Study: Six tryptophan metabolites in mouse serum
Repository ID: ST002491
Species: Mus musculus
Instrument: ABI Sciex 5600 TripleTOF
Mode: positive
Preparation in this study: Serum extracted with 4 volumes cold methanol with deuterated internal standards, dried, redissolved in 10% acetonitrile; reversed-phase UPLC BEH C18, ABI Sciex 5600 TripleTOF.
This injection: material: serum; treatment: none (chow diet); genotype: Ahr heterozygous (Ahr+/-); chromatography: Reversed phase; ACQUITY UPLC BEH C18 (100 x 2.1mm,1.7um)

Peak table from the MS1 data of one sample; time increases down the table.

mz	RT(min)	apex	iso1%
484.2596	12.00	1.2e3	-
373.2737	12.00	1.1e3	27
239.1632	12.00	1.0e3	-
221.1540	12.00	6.3e2	-
303.1574	12.00	4.1e2	-
510.8246	12.00	2.3e2	-
510.3201	12.00	1.8e2	-
521.8094	12.00	1.4e2	-
193.1568	12.00	1.4e2	-
85.9405	12.00	1.1e2	-
371.2573	12.04	1.5e3	-
520.3370	12.04	9.4e2	-
543.3224	12.04	7.4e2	28
521.3091	12.04	5.9e2	-
335.2186	12.04	4.6e2	-
565.8389	12.04	4.5e2	-
335.1260	12.04	4.5e2	-
542.3195	12.04	4.4e2	-
541.3433	12.04	4.4e2	-
518.8334	12.04	4.0e2	96
494.3261	12.04	3.9e2	-
425.1645	12.04	3.9e2	-
488.3073	12.04	3.7e2	-
572.2939	12.04	3.6e2	-
540.8426	12.04	3.6e2	-
496.8172	12.04	3.5e2	82
252.1607	12.04	3.2e2	-
548.2766	12.04	3.2e2	-
244.1890	12.04	2.8e2	-
624.3226	12.04	2.5e2	-
351.1784	12.04	2.3e2	-
116.0697	12.04	1.2e2	-
377.2292	12.09	7.1e2	-
297.1671	12.09	5.8e2	-
325.1617	12.09	2.1e2	-
576.3514	12.09	2.0e2	-
368.2137	12.09	1.2e2	-
534.3170	12.13	1.8e3	32
383.2042	12.13	1.5e3	-
386.2898	12.13	1.1e3	-
467.2236	12.13	8.3e2	-
584.8718	12.13	3.6e2	-
601.3346	12.13	3.1e2	-
457.3327	12.17	4.7e2	-
90.5068	12.17	1.1e2	-
323.1823	12.22	1.5e3	-
526.2903	12.22	9.8e2	46
299.1847	12.22	6.9e2	-
423.2001	12.22	6.2e2	-
550.3133	12.22	5.7e2	-
473.3240	12.22	4.9e2	-
283.1898	12.22	4.2e2	-
108.0801	12.22	1.4e2	-
455.2245	12.26	1.6e3	23
401.2191	12.26	6.0e2	-
365.1927	12.26	5.5e2	-
291.1570	12.26	4.4e2	-
461.1475	12.30	1.5e3	-
451.2864	12.30	3.0e2	-
503.8258	12.35	8.4e2	-
506.3060	12.35	7.9e2	-
440.2650	12.35	7.8e2	-
496.3357	12.35	7.4e2	-
423.2652	12.35	5.5e2	-
491.3168	12.35	4.8e2	-
484.3218	12.35	4.8e2	-
622.3073	12.35	4.7e2	-
409.2231	12.35	4.4e2	-
298.1706	12.35	4.3e2	-
237.1846	12.35	4.0e2	-
858.5937	12.35	3.6e2	-
580.3005	12.39	1.9e3	25
550.3298	12.39	1.4e3	42
547.8539	12.39	1.1e3	-
572.3440	12.39	1.0e3	-
481.8153	12.39	9.7e2	-
901.5666	12.39	9.6e2	-
529.2615	12.39	8.5e2	-
473.3025	12.39	7.5e2	-
535.3061	12.39	7.4e2	-
569.8680	12.39	7.0e2	96
266.1711	12.39	6.4e2	-
484.2946	12.39	5.9e2	-
392.2276	12.39	5.0e2	-
518.3309	12.39	4.5e2	-
433.2462	12.39	3.6e2	-
375.1548	12.39	3.6e2	-
337.1643	12.39	3.2e2	-
476.2833	12.43	1.5e3	-
369.2253	12.43	4.1e2	-
211.1687	12.43	3.6e2	-
244.1914	12.43	2.1e2	-
237.1487	12.48	1.8e3	-
437.2144	12.48	1.6e3	-
387.1791	12.48	9.2e2	-
483.2910	12.48	6.8e2	-
489.3104	12.48	4.8e2	-
457.3306	12.52	9.5e2	-
447.2580	12.52	9.3e2	-
349.1987	12.52	2.7e2	-
